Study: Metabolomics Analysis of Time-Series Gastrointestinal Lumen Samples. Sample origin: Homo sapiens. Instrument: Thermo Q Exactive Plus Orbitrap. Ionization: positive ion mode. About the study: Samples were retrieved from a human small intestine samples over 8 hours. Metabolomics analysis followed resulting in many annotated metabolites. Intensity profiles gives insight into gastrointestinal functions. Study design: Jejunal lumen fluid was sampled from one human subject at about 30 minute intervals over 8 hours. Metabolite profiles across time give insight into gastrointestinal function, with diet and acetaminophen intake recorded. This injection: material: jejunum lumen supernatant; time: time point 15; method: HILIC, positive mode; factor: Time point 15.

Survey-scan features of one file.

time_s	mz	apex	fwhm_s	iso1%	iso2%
184	373.1167	3.4e5	7	25	-
184	60.0447	8.4e5	3	-	-
184	77.0387	1.6e6	6	-	-
184	207.1787	2.8e5	4	-	-
185	164.0743	2.7e5	3	-	-
186	88.1123	7.9e5	2	-	-
186	214.1472	5.9e5	14	-	-
186	214.0305	5.2e5	3	-	-
187	92.0371	3.2e5	2	-	-
187	279.1711	9.4e5	4	15	-
187	60.0447	8.5e5	5	-	-
187	214.1501	4.5e5	2	-	-
187	77.0387	1.7e6	5	-	-
187	431.3851	5.2e5	12	31	-
188	74.0966	1.8e6	4	-	-
188	61.0400	1.8e6	1	-	-
188	280.1551	2.3e6	4	18	1
189	134.0967	2.8e5	8	-	-
189	214.1446	4.0e5	4	-	-
190	202.1443	6.3e5	8	11	-
191	230.1030	7.7e5	6	-	-
191	224.0923	3.2e5	7	-	-
191	214.0363	3.0e5	3	-	-
192	135.1019	7.3e5	26	8	-
192	77.0387	1.6e6	2	7	-
192	74.0966	1.8e6	4	-	-
193	88.1123	8.2e5	6	-	-
193	92.0371	3.0e5	3	-	-
193	180.0659	2.8e5	7	-	-
193	166.0867	2.4e5	7	-	-
194	132.1022	8.8e5	6	-	-
194	118.0655	2.1e6	2	-	-
194	77.0387	1.4e6	3	-	-
195	214.0327	5.9e5	15	-	-
195	102.1280	1.3e6	14	-	-
195	204.1025	9.7e5	9	-	-
196	151.1463	1.1e6	2	-	-
196	91.0693	7.1e5	2	-	-
196	124.0872	4.3e5	31	-	-
197	344.3169	5.0e5	5	26	-
197	202.1230	2.5e5	14	-	-
197	102.1280	1.3e6	4	-	-
198	88.1123	8.6e5	8	-	-
198	605.3348	8.2e5	6	39	5
199	91.0694	2.1e6	3	5	-
199	214.0302	5.0e5	3	-	-
199	74.0966	1.8e6	8	-	-
199	87.0443	3.7e5	7	-	-
200	60.0447	8.2e5	12	-	-
200	431.3849	4.8e5	8	-	-
200	178.1231	3.8e5	8	10	-
200	149.1367	2.9e5	6	-	-
200	214.1227	2.8e5	4	-	-
200	185.0814	2.7e5	6	-	-
200	86.0966	2.7e5	5	-	-
201	123.1000	2.1e6	5	-	-
201	135.1019	8.1e5	23	-	-
201	214.1092	2.4e5	19	-	-
202	191.0708	4.2e5	8	-	-
203	60.0447	8.0e5	10	-	-
203	214.0304	5.0e5	5	-	-
203	123.1000	2.0e6	6	4	-
203	74.0966	1.7e6	2	-	-
203	77.0388	1.4e6	10	-	-
204	101.0793	5.6e5	15	4	-
204	424.3430	1.1e6	5	27	-
204	266.1029	8.4e5	9	-	-
204	570.3108	5.3e5	7	-	-
204	230.1030	9.8e5	7	-	-
204	61.0400	7.4e5	5	-	-
205	88.1123	8.8e5	8	-	-
207	400.3432	8.5e5	6	28	-
207	214.1478	6.1e5	9	11	-
207	224.0923	2.9e5	7	-	-
207	84.0639	3.1e5	122	-	-
208	214.0330	6.0e5	27	-	-
208	132.1022	2.7e5	6	-	-
209	398.3275	8.3e5	6	25	-
209	61.0400	6.9e5	4	-	-
209	239.1032	2.9e5	4	-	-
209	86.0602	2.7e5	6	-	-
210	432.3977	3.7e5	5	9	-
210	241.0939	3.1e5	8	-	-
210	74.0966	1.7e6	2	-	-
211	431.3933	1.2e6	5	-	-
212	282.1191	2.2e6	5	11	-
212	534.3472	6.2e5	14	31	-
212	319.1296	4.7e5	7	-	-
212	301.0902	3.0e5	8	-	-
212	301.1191	2.7e5	8	-	-
212	426.3587	2.0e6	4	27	4
212	296.1348	1.2e6	7	-	-
212	310.1506	7.1e5	5	15	12
212	287.0745	6.1e5	5	12	-
212	214.1503	4.7e5	11	-	-
212	324.1661	4.6e5	6	15	-
212	77.0388	1.4e6	4	-	-
213	74.0966	1.8e6	8	-	-
213	386.3273	2.8e5	5	-	-
213	61.0400	6.3e5	3	-	-
214	214.1458	5.0e5	5	-	-
214	214.0360	3.6e5	4	-	-
215	164.1075	7.1e5	8	13	-
215	214.0296	3.3e5	4	-	-
215	226.1193	8.2e5	7	14	-
215	101.0794	5.2e5	2	-	-
216	212.1036	8.7e5	6	10	-
216	195.0769	3.7e5	6	16	-
216	61.0400	6.4e5	3	-	-
216	259.2025	3.2e5	4	10	-
216	209.0929	2.4e5	7	-	-
217	342.2648	3.5e5	6	22	-
218	101.0793	6.0e5	11	-	-
218	220.1185	5.8e5	7	13	-
218	245.0961	4.9e5	8	-	-
218	214.1490	5.3e5	4	-	-
218	124.0872	3.8e5	5	-	-
219	77.0388	1.5e6	6	-	-
219	424.3431	5.9e5	6	-	-
220	358.2960	1.4e6	5	22	-
220	88.1123	9.0e5	14	-	-
220	74.0966	1.8e6	8	-	-
220	61.0400	6.3e5	12	-	-
221	382.2962	6.8e5	6	22	-
221	214.1458	5.5e5	3	10	-
221	120.0811	3.2e5	7	-	-
221	370.2961	2.0e6	5	22	1
221	403.3622	1.7e6	5	20	5
221	400.3433	5.0e5	5	26	-
221	372.3121	3.6e5	5	-	-
222	123.1000	8.2e5	2	-	-
222	465.3333	5.0e5	12	35	-
222	124.0872	3.7e5	9	-	-
223	398.3275	4.0e5	8	37	-
224	60.0447	8.2e5	5	4	-
224	245.1501	4.7e5	8	-	-
224	290.2082	3.7e5	9	-	-
226	74.0966	1.7e6	2	-	-
227	77.0388	1.4e6	4	8	-
227	180.1024	2.8e5	7	-	-
228	74.0966	1.7e6	5	-	-
228	111.0919	4.2e5	11	-	-
230	178.1231	1.8e6	8	11	-
230	139.0505	1.7e6	6	9	-
230	471.2924	5.1e5	17	-	-
230	61.0400	4.8e5	3	-	-
230	207.1387	3.7e5	12	19	-
231	368.2804	5.7e5	6	25	-
231	214.0364	3.0e5	3	-	-
233	245.1866	3.5e5	5	13	-
233	200.1075	3.1e5	11	13	12
233	358.2960	9.6e5	6	22	-
233	382.2960	4.8e5	6	-	-
234	61.0400	5.6e5	25	-	-
234	119.0688	2.7e5	48	-	-
235	375.3306	1.7e6	6	27	2
235	371.2996	3.1e5	6	-	-
235	895.6060	2.6e5	9	-	-
235	74.0966	1.7e6	7	-	-
235	60.0447	8.8e5	10	-	-
235	214.0310	5.9e5	5	-	-
235	124.0760	3.0e5	6	-	-
237	102.1280	2.2e6	23	-	-
237	88.1123	9.0e5	16	-	-
237	410.2909	4.1e5	7	29	-
237	470.2887	1.5e6	17	-	-
237	214.1464	5.4e5	9	-	-
238	108.0810	1.0e6	2	-	-
239	217.0573	3.5e5	7	-	-
239	214.0339	6.0e5	5	12	-
240	227.1031	8.1e5	6	20	-
240	80.0496	2.7e5	109	-	-
241	108.0810	1.9e6	5	8	-
241	77.0388	1.5e6	14	6	-
241	344.2806	3.1e5	6	23	-
241	74.0966	1.6e6	2	-	-
241	101.0793	6.0e5	5	-	-
241	484.3642	4.6e5	20	-	-
241	192.1025	2.7e5	7	-	-
244	356.2804	3.4e5	6	21	-
244	214.0710	2.8e5	35	-	-
244	74.0966	1.7e6	5	-	-
244	238.0716	1.5e6	8	14	-
244	60.0447	8.1e5	8	-	-
244	283.1296	8.0e5	7	-	-
244	88.1123	8.7e5	3	-	-
244	214.1448	4.8e5	3	-	-
245	136.0761	2.6e5	7	-	-
245	222.0767	6.8e5	9	12	-
245	101.0793	5.8e5	5	-	-
245	214.0318	5.4e5	7	-	-
246	431.3852	6.7e5	77	-	-
246	240.0984	6.6e5	10	12	-
246	77.0387	1.4e6	5	-	-
248	218.1182	5.0e5	9	15	-
250	60.0447	8.8e5	5	3	-
250	174.0918	7.4e5	7	16	4
250	310.1507	2.9e5	5	-	-
251	74.0966	1.6e6	2	-	-
251	88.1123	9.2e5	6	-	-
251	358.1294	3.5e5	12	-	-
251	344.2806	3.0e5	5	-	-
251	180.1024	2.8e5	14	-	-
252	301.1191	1.4e6	14	20	-
252	120.0811	2.8e5	6	-	-
252	77.0388	1.6e6	19	8	-
252	347.1862	1.2e6	7	-	-
253	214.0305	5.3e5	2	-	-
253	252.1099	4.1e5	7	-	-
253	392.2440	1.2e6	7	23	3
254	348.1898	2.7e5	8	-	-
254	88.1123	9.5e5	3	-	-
254	342.2647	7.2e5	7	20	-
254	101.0793	5.7e5	5	-	-
256	74.0966	1.6e6	4	-	-
256	88.1123	1.1e6	3	-	-
257	239.1184	4.7e5	12	-	-
257	61.0400	4.9e5	4	-	-
258	84.0639	2.6e5	4	-	-
258	152.1074	3.4e5	11	-	-
259	257.1141	3.0e5	7	-	-
259	60.0447	8.2e5	8	-	-
259	214.1510	3.3e5	3	-	-
259	214.0304	5.2e5	5	-	-
259	287.1068	2.8e5	9	-	-
260	118.0656	2.2e6	2	-	-
260	74.0966	1.5e6	3	-	-
260	135.1019	7.5e5	75	-	-
260	358.2961	4.4e5	7	18	-
260	214.1478	6.0e5	12	-	-
260	242.0490	3.3e5	8	-	-
260	164.1075	2.7e5	10	-	-
260	88.1123	1.3e6	4	-	-
261	406.1871	4.0e5	7	-	-
261	92.0371	2.8e5	6	-	-
261	137.0714	2.6e5	20	-	-
262	88.1123	1.2e6	3	-	-
263	60.0447	7.8e5	2	-	-
263	412.3068	4.8e5	6	27	-
263	74.0966	1.6e6	3	-	-
263	230.1409	3.1e5	48	-	-
265	88.1123	9.7e5	2	8	-
265	234.0857	2.4e5	5	-	-
265	212.1037	2.1e6	5	11	-
266	102.1280	1.6e6	8	-	-
266	303.1347	6.2e5	8	20	-
266	151.0969	7.8e5	47	-	-
266	114.0916	4.2e5	133	-	-
266	166.1231	3.7e5	6	-	-
267	74.0966	1.6e6	3	-	-
267	79.0214	2.3e5	58	-	-
267	214.1506	3.6e5	2	-	-
268	214.0334	5.6e5	9	-	-
268	328.2492	3.9e5	9	33	-
268	506.2923	3.7e5	5	23	-
268	316.2491	3.1e5	9	-	-
268	466.2998	1.7e6	4	29	-
268	501.3369	1.6e6	4	28	-
268	484.3105	8.2e5	4	25	-
268	529.3683	6.3e5	4	26	-
268	214.0306	5.1e5	4	-	-
268	206.1183	3.0e5	7	-	-
269	237.0699	1.4e6	7	14	-
269	60.0447	7.9e5	5	-	-
269	80.1342	6.3e5	3	-	-
269	214.1448	4.4e5	5	18	-
269	197.0674	1.4e6	4	7	-
269	245.0926	6.2e5	5	-	-
269	61.0400	5.6e5	30	-	-
270	170.0605	3.1e5	5	-	-
271	102.1280	1.7e6	4	-	-
271	74.0966	1.7e6	5	-	-
272	60.0447	7.5e5	4	-	-
272	192.1025	7.0e5	6	14	-
272	214.1507	4.2e5	5	18	-
272	86.0602	2.5e5	4	-	-
272	176.0711	7.2e5	7	13	-
272	124.0872	3.9e5	50	-	-
273	227.0669	8.3e5	5	14	-
273	138.0917	4.2e5	9	-	-
273	196.0977	2.7e5	11	-	-
273	386.2911	2.5e6	8	23	4
273	314.2334	8.8e5	6	21	-
273	214.0366	2.9e5	10	-	-
273	151.0618	1.4e6	5	6	-
273	283.1045	1.2e6	5	14	-
273	454.3483	2.7e5	10	11	-
274	118.0655	2.6e6	4	-	-
274	414.3013	2.3e6	6	28	6
274	472.3046	8.3e5	6	28	-
274	366.1459	3.2e5	10	-	-
275	453.3446	1.0e6	11	-	-
275	138.0917	8.3e5	3	-	-
275	484.3645	5.3e5	17	36	-
275	539.4070	2.5e5	6	-	-
276	214.1022	1.1e6	152	-	-
276	123.1000	9.7e5	9	4	-
276	494.3487	6.9e5	5	-	-
276	214.1499	4.9e5	1	-	-
276	253.1194	2.5e5	9	-	-
276	60.0447	9.1e5	8	-	-
276	450.3228	2.3e5	5	-	-
277	529.3683	4.4e5	3	31	-
277	104.1072	3.5e5	5	-	-
277	209.1037	2.7e5	5	-	-
278	184.0643	2.0e6	5	6	6
278	226.1192	1.8e6	4	11	-
278	466.2997	1.4e6	4	29	-
278	501.3369	1.3e6	4	32	3
278	484.3104	7.7e5	4	24	-
278	194.1180	6.5e5	7	-	-
278	229.1223	3.1e5	5	-	-
278	214.0350	5.1e5	2	-	-
278	130.0866	2.7e5	5	-	-
279	356.2440	4.0e5	6	19	-
279	384.2754	2.6e5	9	-	-
279	151.0970	6.2e5	17	-	-
279	300.2178	5.2e5	6	25	-
281	206.0515	2.1e6	10	-	-
281	77.0388	1.6e6	11	-	-
281	251.0492	7.4e5	9	-	-
281	361.2858	7.3e5	3	26	-
281	252.1171	5.8e5	8	-	-
281	258.1135	2.8e5	9	26	-
281	214.0711	2.8e5	22	-	-
282	205.0436	7.5e5	10	-	-
282	329.1757	7.1e5	7	23	-
282	142.1231	5.5e5	4	-	-
282	223.0544	4.7e5	12	-	-
282	270.1279	1.1e6	8	13	-
282	123.1001	1.0e6	12	-	-
283	124.0873	3.9e5	14	-	-
284	77.0389	1.6e6	5	8	-
284	166.0867	1.4e6	9	9	-
284	214.0329	6.1e5	15	-	-
284	147.0444	2.8e5	5	-	-
284	265.0928	2.5e5	4	-	-
284	328.1189	1.6e6	5	21	-
284	319.1009	3.6e5	5	-	-
284	287.0746	3.0e5	4	-	-
284	145.0765	2.9e5	5	-	-
284	312.2178	2.7e5	6	-	-
285	324.1927	6.1e5	5	23	-
285	542.2974	3.4e5	7	36	-
285	342.1771	3.3e5	4	-	-
285	102.1280	1.9e6	14	-	-
285	217.1551	6.8e5	6	-	-
285	279.1348	6.7e5	5	22	-
286	227.1033	1.9e6	4	12	-
286	333.1565	7.2e5	4	-	-
286	116.1437	3.6e5	44	-	-
286	343.1986	2.4e5	4	-	-
286	214.1502	5.0e5	9	-	-
286	361.2859	3.7e5	3	-	-
287	141.0007	2.6e6	40	7	-
287	94.0484	1.1e6	4	-	-
287	330.2648	2.6e5	4	-	-
287	130.1594	2.4e5	27	-	-
288	150.0917	8.7e5	11	-	-
288	585.2720	5.2e5	2	35	-
288	101.0793	6.0e5	34	-	-
289	310.2022	6.4e5	6	18	-
289	111.0556	3.5e5	19	-	-
289	358.2597	1.9e6	5	20	-
289	88.1123	1.3e6	6	-	-
289	347.1247	5.6e5	3	-	-
289	274.2749	4.8e5	28	-	-
289	176.1287	4.2e5	4	-	-
289	247.1674	3.2e5	14	-	-
289	60.0641	2.7e5	17	-	-
290	257.1139	1.4e6	4	-	-
290	178.1231	5.9e5	5	-	-
290	180.1024	4.9e5	12	-	-
290	286.2748	2.2e6	2	17	-
290	268.2641	5.1e5	2	-	-
290	491.2287	4.3e5	6	-	-
290	103.9558	3.0e5	14	-	-
290	497.3866	4.5e5	3	-	-
290	182.0817	2.9e5	4	-	-
291	656.3742	3.2e5	5	61	-
291	235.1117	3.0e5	4	-	-
291	229.1188	2.5e5	3	-	-
292	481.3648	4.0e5	6	-	-
292	312.2176	3.1e5	1	-	-
292	433.4767	3.6e5	4	-	-
293	91.0544	2.3e6	3	9	-
293	201.1642	7.9e5	5	-	-
293	340.2725	6.1e5	3	-	-
293	159.1173	5.7e5	4	-	-
293	116.8375	5.2e5	5	-	-
293	128.0623	9.1e5	4	-	-
293	116.8348	8.4e5	5	-	-
293	145.1015	8.1e5	5	-	-
293	129.0701	7.6e5	4	-	-
293	117.0701	7.5e5	4	-	-
293	79.0544	6.4e5	3	-	-
293	107.0858	5.7e5	4	-	-
293	881.6278	5.1e5	2	32	-
293	415.3369	4.9e5	4	-	-
293	105.0450	4.5e5	3	-	-
